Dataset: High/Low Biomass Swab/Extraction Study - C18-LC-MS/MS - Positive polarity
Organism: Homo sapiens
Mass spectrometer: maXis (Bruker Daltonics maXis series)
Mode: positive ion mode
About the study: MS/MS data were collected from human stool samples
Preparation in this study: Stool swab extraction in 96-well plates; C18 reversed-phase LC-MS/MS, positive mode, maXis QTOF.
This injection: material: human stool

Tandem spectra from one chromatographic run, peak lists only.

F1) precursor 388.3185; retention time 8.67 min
M/Z	Relative intensity [%]
82.944	26
107.980	33
134.053	32
162.929	44
172.096	27
177.112	62
190.103	27
223.068	24
281.047	26
283.178	25
312.140	28
342.314	54
343.400	23
388.318	100

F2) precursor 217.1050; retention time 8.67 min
M/Z	Relative intensity [%]
80.947	9
129.050	12
158.078	20
158.115	9
160.086	12
161.026	13
172.089	8
172.117	12
174.100	8
176.987	14
183.104	10
200.085	10
201.079	10
217.105	100

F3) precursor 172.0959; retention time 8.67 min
M/Z	Relative intensity [%]
87.043	52
114.093	33
145.131	45
154.121	81
170.102	44
172.100	100

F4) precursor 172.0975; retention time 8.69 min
M/Z	Relative intensity [%]
87.046	72
150.178	100
155.112	80
155.139	38

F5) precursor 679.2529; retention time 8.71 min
M/Z	Relative intensity [%]
180.173	8
215.151	11
269.039	8
278.255	10
302.217	8
337.103	71
338.106	20
339.116	8
362.235	8
365.137	100
366.138	15
367.139	21
663.446	8
675.489	11

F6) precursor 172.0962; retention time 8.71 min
M/Z	Relative intensity [%]
86.062	93
87.046	93
114.093	77
136.105	100
153.088	64
155.038	60

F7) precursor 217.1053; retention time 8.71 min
M/Z	Relative intensity [%]
90.017	2
90.978	28
141.830	38
155.105	20
158.083	23
158.113	14
160.049	13
175.092	17
180.990	2
200.144	13
217.106	100

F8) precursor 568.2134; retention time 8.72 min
M/Z	Relative intensity [%]
195.200	8
212.039	10
227.107	11
239.145	9
251.129	13
252.134	9
254.098	13
310.131	11
337.104	100
338.103	31
352.284	12
365.136	9
378.271	9
549.464	11

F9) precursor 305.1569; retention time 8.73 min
M/Z	Relative intensity [%]
80.949	18
107.075	23
136.049	19
140.036	21
167.118	25
183.093	23
212.129	23
249.125	18
263.160	21
285.291	21
289.303	23
303.145	49
303.223	18
305.158	100

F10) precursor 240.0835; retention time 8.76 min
M/Z	Relative intensity [%]
80.950	26
81.067	17
85.102	26
134.092	26
142.100	23
158.084	64
163.076	19
168.008	21
172.096	100
173.099	19
181.057	24
185.098	21
224.123	20
240.080	86

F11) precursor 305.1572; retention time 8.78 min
M/Z	Relative intensity [%]
82.941	12
114.061	13
124.036	10
131.088	13
147.835	11
164.093	14
167.040	12
179.967	13
210.116	10
217.083	12
274.984	12
280.904	13
303.145	23
305.157	100

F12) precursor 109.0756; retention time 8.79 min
M/Z	Relative intensity [%]
80.138	11
98.512	17
101.675	21
109.075	100

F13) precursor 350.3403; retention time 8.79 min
M/Z	Relative intensity [%]
97.104	32
100.073	30
151.102	28
156.171	27
175.148	31
182.078	33
187.099	40
234.102	30
240.237	38
255.190	28
265.231	33
284.209	29
321.320	30
350.341	100

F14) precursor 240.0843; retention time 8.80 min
M/Z	Relative intensity [%]
88.047	20
98.104	37
119.086	29
125.090	25
158.083	23
159.084	22
172.098	100
173.096	37
184.096	24
186.225	29
198.222	34
200.085	25
205.123	25
240.084	65

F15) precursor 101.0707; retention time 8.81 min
M/Z	Relative intensity [%]
83.089	19
84.047	16
89.001	29
101.070	100

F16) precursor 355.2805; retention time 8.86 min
M/Z	Relative intensity [%]
126.063	20
128.058	23
181.871	26
184.892	18
186.124	18
190.100	22
244.148	21
284.156	21
284.283	23
285.333	23
340.224	19
353.281	20
353.350	42
355.286	100

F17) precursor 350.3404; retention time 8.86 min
M/Z	Relative intensity [%]
95.087	21
109.101	20
135.123	21
151.102	27
151.149	21
163.000	22
166.168	20
220.058	22
224.206	22
265.973	34
304.262	34
322.317	20
334.298	20
350.341	100

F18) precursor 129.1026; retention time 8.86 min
M/Z	Relative intensity [%]
95.872	18
129.104	100

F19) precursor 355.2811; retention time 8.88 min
M/Z	Relative intensity [%]
90.974	15
172.099	16
175.035	20
184.900	19
190.910	26
191.160	22
240.083	27
311.249	15
315.035	15
328.219	20
349.306	25
353.170	15
353.354	31
355.286	100

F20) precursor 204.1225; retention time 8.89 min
M/Z	Relative intensity [%]
101.061	32
125.099	39
130.086	23
131.061	37
144.108	30
147.092	51
160.006	39
160.044	21
162.904	23
163.099	38
180.916	32
184.189	60
185.033	16
204.123	100

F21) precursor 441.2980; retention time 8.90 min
M/Z	Relative intensity [%]
129.102	22
202.899	13
258.996	14
315.157	16
333.329	14
337.107	15
359.188	14
371.224	14
376.317	21
406.861	13
423.130	18
438.501	13
439.245	19
441.298	100

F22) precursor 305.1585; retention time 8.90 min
M/Z	Relative intensity [%]
85.099	18
100.978	17
113.059	12
162.909	15
190.043	14
191.074	19
221.065	14
223.118	14
245.078	15
249.122	16
263.166	13
264.177	20
303.140	13
305.156	100

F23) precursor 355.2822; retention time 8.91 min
M/Z	Relative intensity [%]
97.104	23
124.085	23
172.089	26
179.064	25
195.141	24
226.104	23
269.258	26
271.163	23
282.272	25
293.175	24
313.311	35
320.343	26
323.185	24
355.283	100

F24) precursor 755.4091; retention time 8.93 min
M/Z	Relative intensity [%]
115.079	8
175.109	8
193.108	6
331.165	7
335.232	9
337.104	100
338.106	50
339.112	18
341.112	8
365.137	7
366.139	7
547.308	8
753.587	7
753.649	8

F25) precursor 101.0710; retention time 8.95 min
M/Z	Relative intensity [%]
100.075	14
100.863	10
101.071	100
101.106	13

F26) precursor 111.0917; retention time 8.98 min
M/Z	Relative intensity [%]
109.018	38
111.092	100

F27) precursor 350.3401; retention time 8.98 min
M/Z	Relative intensity [%]
100.077	30
151.097	23
210.182	26
221.142	33
231.136	28
249.106	24
253.221	24
254.247	27
280.158	25
292.154	28
321.315	24
322.322	29
332.998	26
350.341	100

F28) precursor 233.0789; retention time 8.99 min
M/Z	Relative intensity [%]
87.043	11
117.111	10
128.074	9
158.088	9
172.097	27
190.900	14
191.140	11
191.906	9
193.122	11
214.126	9
216.109	10
217.165	9
218.001	8
233.078	100

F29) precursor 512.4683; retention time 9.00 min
M/Z	Relative intensity [%]
146.119	25
178.150	15
186.124	14
254.095	12
268.182	12
282.145	12
283.167	15
289.127	12
326.212	14
329.243	13
336.815	17
424.415	15
442.302	14
512.471	100

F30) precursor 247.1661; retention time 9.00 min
M/Z	Relative intensity [%]
80.946	23
124.089	100
134.069	20
136.077	18
165.124	24
172.092	57
175.151	21
182.040	27
186.113	42
187.116	24
189.109	23
190.097	17
200.859	28
247.163	49

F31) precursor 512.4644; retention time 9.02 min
M/Z	Relative intensity [%]
83.060	33
97.083	39
124.109	46
146.117	31
172.098	34
182.999	44
265.127	37
267.157	42
338.104	37
375.126	33
408.390	35
469.382	35
472.090	34
512.467	100

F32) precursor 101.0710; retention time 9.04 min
M/Z	Relative intensity [%]
93.348	34
101.072	100

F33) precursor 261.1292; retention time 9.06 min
M/Z	Relative intensity [%]
90.979	11
91.054	6
101.066	7
111.043	5
135.072	5
157.995	6
158.969	5
176.113	6
187.110	5
189.137	5
202.124	5
204.122	5
234.135	6
261.129	100

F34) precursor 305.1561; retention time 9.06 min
M/Z	Relative intensity [%]
137.071	13
148.116	15
163.913	14
171.081	13
174.056	14
184.976	15
192.118	14
221.828	16
238.064	14
260.255	15
281.011	13
287.288	13
302.054	13
305.157	100

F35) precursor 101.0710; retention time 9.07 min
M/Z	Relative intensity [%]
101.071	100
101.527	14

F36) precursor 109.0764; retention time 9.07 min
M/Z	Relative intensity [%]
92.045	21
109.077	100

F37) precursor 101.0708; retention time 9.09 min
M/Z	Relative intensity [%]
82.040	27
96.307	33
101.069	100

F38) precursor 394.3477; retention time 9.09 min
M/Z	Relative intensity [%]
124.089	7
127.151	9
192.079	7
195.119	11
225.079	7
242.059	8
244.148	8
257.061	9
277.287	8
323.271	11
331.331	8
382.680	10
386.342	8
394.346	100

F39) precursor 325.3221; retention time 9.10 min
M/Z	Relative intensity [%]
90.977	27
143.123	22
149.078	32
158.961	47
159.935	22
173.152	26
262.145	23
267.109	21
267.275	25
282.307	25
283.261	34
303.819	28
323.316	33
325.317	100

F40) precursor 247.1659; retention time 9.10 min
M/Z	Relative intensity [%]
80.051	42
80.950	50
124.087	100
125.089	39
134.073	39
148.088	41
162.103	39
172.095	71
186.113	56
188.084	47
188.123	40
189.114	43
194.134	54
229.142	39

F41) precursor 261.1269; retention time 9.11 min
M/Z	Relative intensity [%]
77.926	6
93.024	4
124.945	8
163.129	6
184.101	6
200.119	5
201.102	7
202.078	5
204.110	5
205.074	6
206.109	7
217.072	10
220.076	7
261.131	100

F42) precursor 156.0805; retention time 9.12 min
M/Z	Relative intensity [%]
112.036	6
113.070	19
128.078	24
154.064	32
156.080	100

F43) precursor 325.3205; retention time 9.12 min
M/Z	Relative intensity [%]
80.949	45
83.088	36
85.104	43
127.090	54
158.967	70
167.177	41
173.099	45
189.106	31
205.088	34
268.114	34
285.824	52
290.220	33
323.310	31
325.323	100

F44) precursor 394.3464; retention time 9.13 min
M/Z	Relative intensity [%]
109.103	10
119.073	10
123.090	10
146.114	16
158.964	11
172.992	12
177.111	10
254.104	10
304.221	16
329.246	12
337.107	14
349.357	11
392.016	11
394.347	100

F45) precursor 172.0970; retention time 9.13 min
M/Z	Relative intensity [%]
133.078	21
172.100	100

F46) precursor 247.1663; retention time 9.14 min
M/Z	Relative intensity [%]
80.947	23
101.058	22
124.087	100
125.089	45
136.072	24
165.116	25
172.095	46
184.891	22
186.112	26
189.114	25
201.161	27
204.073	25
204.997	22
206.144	23

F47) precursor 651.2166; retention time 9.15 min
M/Z	Relative intensity [%]
99.081	4
117.088	4
194.065	5
229.070	5
248.918	5
303.960	5
322.227	5
337.105	100
337.164	4
338.112	10
339.112	6
454.968	4
482.339	5
494.271	5

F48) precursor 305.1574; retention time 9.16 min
M/Z	Relative intensity [%]
189.971	12
219.121	9
244.157	13
247.097	13
249.140	8
251.162	11
260.239	13
261.170	13
263.198	16
285.279	9
286.826	10
286.849	6
288.177	12
305.157	100

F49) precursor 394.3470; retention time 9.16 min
M/Z	Relative intensity [%]
111.118	19
161.023	24
195.121	21
226.946	28
254.104	23
293.167	25
320.196	19
337.106	30
350.357	19
377.325	36
377.663	21
378.320	24
392.358	26
394.349	100

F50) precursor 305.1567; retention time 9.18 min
M/Z	Relative intensity [%]
80.947	16
111.083	16
135.167	17
158.053	18
162.909	15
165.014	13
179.158	17
222.860	13
235.143	14
238.091	18
247.099	15
289.155	16
303.148	26
305.158	100

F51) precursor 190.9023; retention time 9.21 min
M/Z	Relative intensity [%]
87.045	100
90.870	34
93.047	24
101.036	45
108.053	33
122.920	26
130.087	32
130.139	20
131.036	7
134.071	29
147.092	32
149.073	32
157.067	31

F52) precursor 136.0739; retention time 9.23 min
M/Z	Relative intensity [%]
84.954	72
93.059	88
109.987	28
119.056	100

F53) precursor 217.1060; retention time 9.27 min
M/Z	Relative intensity [%]
80.948	14
109.072	16
140.088	17
149.076	16
158.078	13
160.086	13
161.018	14
165.855	17
173.050	12
189.131	13
200.125	15
201.077	12
202.078	16
217.105	100

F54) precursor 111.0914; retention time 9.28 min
M/Z	Relative intensity [%]
109.018	35
111.093	100

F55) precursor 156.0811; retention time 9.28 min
M/Z	Relative intensity [%]
114.062	12
114.087	5
115.963	12
124.914	10
125.085	8
128.067	12
133.000	1
139.050	11
156.080	100

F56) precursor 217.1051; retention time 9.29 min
M/Z	Relative intensity [%]
80.945	10
90.978	10
95.060	10
136.047	8
144.127	8
145.083	10
148.981	9
158.076	8
158.093	10
175.099	10
176.073	6
176.126	11
177.116	7
217.105	100

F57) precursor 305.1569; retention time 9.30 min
M/Z	Relative intensity [%]
80.949	24
113.061	18
139.031	20
151.037	16
154.086	17
181.928	17
190.904	17
235.131	19
258.814	16
288.797	18
289.107	21
303.137	32
303.180	21
305.158	100

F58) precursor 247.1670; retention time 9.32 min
M/Z	Relative intensity [%]
80.947	81
87.044	57
101.060	47
116.070	43
124.088	100
165.068	59
172.099	52
173.110	59
186.110	54
190.109	47
191.121	50
201.139	44
206.135	52
247.166	51

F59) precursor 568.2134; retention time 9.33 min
M/Z	Relative intensity [%]
95.006	18
117.069	17
172.089	36
251.132	17
254.097	36
337.107	100
338.107	35
352.796	19
367.126	19
503.113	17
520.705	18
531.059	18
564.914	20
565.897	22

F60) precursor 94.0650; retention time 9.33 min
M/Z	Relative intensity [%]
94.067	100

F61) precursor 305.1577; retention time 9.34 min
M/Z	Relative intensity [%]
107.968	8
147.015	11
163.905	13
180.095	9
204.070	11
207.129	8
212.242	14
245.882	8
246.122	11
256.921	12
263.198	9
265.921	16
303.192	12
305.157	100

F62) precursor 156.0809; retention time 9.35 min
M/Z	Relative intensity [%]
138.074	21
156.080	100

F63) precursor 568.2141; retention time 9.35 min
M/Z	Relative intensity [%]
133.988	14
175.135	15
220.179	15
233.916	14
254.098	30
255.120	15
257.239	14
284.172	16
324.158	14
337.109	100
338.121	24
343.216	16
566.325	16
566.369	14

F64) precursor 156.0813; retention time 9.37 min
M/Z	Relative intensity [%]
112.947	13
113.082	15
115.963	13
138.111	20
156.081	100

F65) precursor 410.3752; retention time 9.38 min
M/Z	Relative intensity [%]
158.961	90
163.145	76
175.117	79
188.090	68
209.232	72
237.141	66
289.141	100
292.225	70
326.205	66
348.280	93
363.344	72
369.215	94
376.318	75
410.376	86

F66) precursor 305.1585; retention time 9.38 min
M/Z	Relative intensity [%]
97.079	9
113.072	9
150.046	6
162.909	7
195.105	7
197.140	7
227.130	8
228.141	9
232.041	7
255.025	10
260.814	9
280.055	6
303.139	7
305.159	100

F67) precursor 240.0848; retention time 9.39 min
M/Z	Relative intensity [%]
90.978	28
101.074	36
144.103	26
151.151	33
157.132	24
158.083	51
163.071	34
172.097	100
172.974	24
173.097	18
179.070	29
180.061	29
222.086	31
240.083	47

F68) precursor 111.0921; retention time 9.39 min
M/Z	Relative intensity [%]
109.080	15
111.090	100

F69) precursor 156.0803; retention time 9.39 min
M/Z	Relative intensity [%]
140.072	15
156.080	100

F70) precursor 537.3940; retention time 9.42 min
M/Z	Relative intensity [%]
132.985	11
175.009	11
230.991	12
258.079	10
268.131	10
268.163	9
274.098	13
282.283	10
325.926	12
330.222	14
337.100	9
365.216	15
535.568	11
537.396	100

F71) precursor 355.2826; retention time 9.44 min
M/Z	Relative intensity [%]
133.083	9
216.080	11
226.957	14
240.087	11
257.785	10
274.151	11
286.143	11
289.242	12
309.288	12
313.171	13
331.297	10
353.283	12
353.348	27
355.281	100

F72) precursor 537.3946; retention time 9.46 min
M/Z	Relative intensity [%]
107.069	5
135.037	5
184.886	8
184.925	6
223.053	5
267.171	5
307.186	6
335.117	5
337.120	6
350.265	5
352.751	7
369.200	5
535.320	9
537.394	100

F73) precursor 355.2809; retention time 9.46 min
M/Z	Relative intensity [%]
129.106	14
217.931	12
218.089	10
226.161	10
228.853	12
276.133	11
283.175	14
307.211	14
309.340	11
337.297	17
340.008	15
353.233	10
353.349	27
355.281	100

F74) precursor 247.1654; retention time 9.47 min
M/Z	Relative intensity [%]
95.058	16
124.060	18
124.087	100
124.107	15
138.104	14
141.104	18
159.099	17
173.110	23
186.110	14
187.121	19
188.115	17
200.854	18
206.136	17
230.124	16

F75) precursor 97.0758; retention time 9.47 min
M/Z	Relative intensity [%]
78.189	2
97.078	100

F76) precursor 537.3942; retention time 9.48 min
M/Z	Relative intensity [%]
148.962	7
149.137	7
169.056	7
175.014	7
223.056	7
223.103	8
226.146	7
274.882	8
284.853	8
298.977	8
398.281	7
528.610	7
535.880	7
537.394	100

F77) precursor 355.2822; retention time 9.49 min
M/Z	Relative intensity [%]
103.077	13
123.116	12
129.104	12
133.085	11
135.091	13
184.892	14
185.090	11
221.000	12
239.031	14
247.259	18
338.342	17
339.367	12
353.352	27
355.283	100

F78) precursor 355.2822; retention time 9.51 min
M/Z	Relative intensity [%]
87.054	10
124.093	11
125.130	9
160.094	13
194.082	9
242.845	11
254.109	11
257.128	11
265.199	10
272.113	13
321.254	10
353.066	13
353.355	22
355.279	100

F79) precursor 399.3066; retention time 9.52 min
M/Z	Relative intensity [%]
121.099	14
167.182	15
172.099	15
194.079	21
232.083	18
254.094	16
284.840	15
297.257	14
313.156	19
330.138	17
340.206	19
359.298	17
397.327	14
399.307	100

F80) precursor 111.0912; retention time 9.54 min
M/Z	Relative intensity [%]
109.996	10
110.071	35
110.094	11
111.057	8
111.092	100

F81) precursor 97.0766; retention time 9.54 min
M/Z	Relative intensity [%]
77.815	37
97.076	100

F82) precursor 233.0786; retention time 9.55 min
M/Z	Relative intensity [%]
87.044	15
100.073	10
121.078	8
130.086	27
158.081	23
172.093	61
173.103	18
185.891	10
190.901	9
192.893	12
205.128	9
208.910	12
216.112	10
233.078	100

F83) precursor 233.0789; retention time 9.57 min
M/Z	Relative intensity [%]
87.043	19
126.075	11
144.065	14
150.087	16
172.097	26
173.100	14
174.074	11
175.110	11
186.893	13
188.093	12
190.128	11
191.903	11
215.122	13
233.079	100

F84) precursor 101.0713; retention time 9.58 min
M/Z	Relative intensity [%]
83.088	22
85.955	14
94.961	21
101.071	100

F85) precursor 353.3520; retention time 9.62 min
M/Z	Relative intensity [%]
121.856	64
148.979	56
216.110	50
216.920	69
226.944	52
227.211	49
275.235	46
295.149	49
309.186	51
338.353	50
351.125	54
351.217	64
351.342	94
353.350	100

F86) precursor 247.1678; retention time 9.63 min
M/Z	Relative intensity [%]
80.947	23
82.945	25
87.046	23
90.976	30
124.088	100
125.092	30
172.097	19
172.115	18
190.070	23
205.180	30
206.100	17
206.140	17
206.983	23
207.118	27

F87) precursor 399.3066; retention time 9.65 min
M/Z	Relative intensity [%]
82.943	23
125.119	16
162.012	20
172.091	17
190.896	16
217.128	28
263.105	16
279.184	18
284.817	18
323.182	20
333.928	15
351.330	16
379.320	18
399.309	100

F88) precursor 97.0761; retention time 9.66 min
M/Z	Relative intensity [%]
85.784	24
97.076	100

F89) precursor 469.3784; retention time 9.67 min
M/Z	Relative intensity [%]
156.035	26
158.971	23
213.106	21
219.177	30
236.159	20
272.143	25
285.804	26
287.173	39
322.278	26
337.112	23
344.868	21
452.322	21
467.401	31
469.375	100

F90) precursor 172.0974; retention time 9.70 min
M/Z	Relative intensity [%]
87.039	100

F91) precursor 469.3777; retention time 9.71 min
M/Z	Relative intensity [%]
99.042	17
104.975	16
115.918	19
162.998	18
172.102	16
255.143	16
269.050	17
287.178	18
288.175	16
299.118	16
300.888	16
426.339	16
467.367	19
469.379	100
